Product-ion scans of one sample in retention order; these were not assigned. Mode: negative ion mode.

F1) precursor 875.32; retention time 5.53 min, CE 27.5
strong (>30%): 726.67 727.65
medium (5-30%): 741.70 742.73 752.64 753.67 743.69
weak (<5%): 811.81 739.64 812.71 798.70 797.70 754.54 796.55

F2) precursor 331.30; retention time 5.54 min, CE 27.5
strong (>30%): 313.29
medium (5-30%): 314.31
weak (<5%): 331.27

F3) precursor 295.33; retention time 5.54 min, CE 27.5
strong (>30%): 295.30 277.28
medium (5-30%): 278.26 237.14 239.30 251.15 291.17 236.35 211.34 225.44 189.11 259.50 223.01 293.21 282.14 189.84 238.16 250.12

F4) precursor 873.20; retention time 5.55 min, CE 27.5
strong (>30%): 741.70
medium (5-30%): 811.70 407.37
weak (<5%): 726.76 797.43 812.62 481.27 836.50

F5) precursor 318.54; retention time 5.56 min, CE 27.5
strong (>30%): 298.45 297.47
medium (5-30%): 285.28 299.49 286.26 318.52 304.36 273.17 303.03
weak (<5%): 232.23 287.19 243.05 301.09 259.89 268.82 282.17 289.19 219.37

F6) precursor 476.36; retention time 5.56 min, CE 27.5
strong (>30%): 279.21
medium (5-30%): 280.22
weak (<5%): 196.05 214.09

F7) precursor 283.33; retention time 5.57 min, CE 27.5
strong (>30%): 283.30 265.31
medium (5-30%): 264.61 263.11 200.18 184.29
weak (<5%): 214.23 268.12 241.47 182.76 266.40 161.26 239.40 197.60 126.01 226.95 141.44 163.77

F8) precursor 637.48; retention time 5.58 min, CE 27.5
strong (>30%): 505.33 317.61 318.51 506.34
medium (5-30%): 604.69 637.27 418.39 316.86 377.35 581.58 392.48 606.89
weak (<5%): 376.34 578.31 367.43 393.60 617.89 354.31

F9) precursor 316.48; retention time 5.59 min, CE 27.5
strong (>30%): 297.46
weak (<5%): 227.13 316.67 230.20 298.45

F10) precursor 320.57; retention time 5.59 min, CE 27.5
strong (>30%): 299.46
medium (5-30%): 300.60
weak (<5%): 274.91 303.98 249.49 287.37

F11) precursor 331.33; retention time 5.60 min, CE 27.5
strong (>30%): 313.35
medium (5-30%): 314.25
weak (<5%): 331.28

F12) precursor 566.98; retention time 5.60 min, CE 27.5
strong (>30%): 522.66 313.23 549.73 549.03 536.50 537.46
medium (5-30%): 566.95 550.58 507.28 521.55 477.50 525.87 533.84 523.60 538.51 524.57 505.25 551.81

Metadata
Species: Rattus norvegicus
Instrument: Thermo Q Exactive Orbitrap
Method: negative mode, reversed phase C18-PFP
Material: brain tissue
Sample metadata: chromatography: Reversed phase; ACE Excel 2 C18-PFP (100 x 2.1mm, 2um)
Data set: Cocaine administration and withdrawal
Accession: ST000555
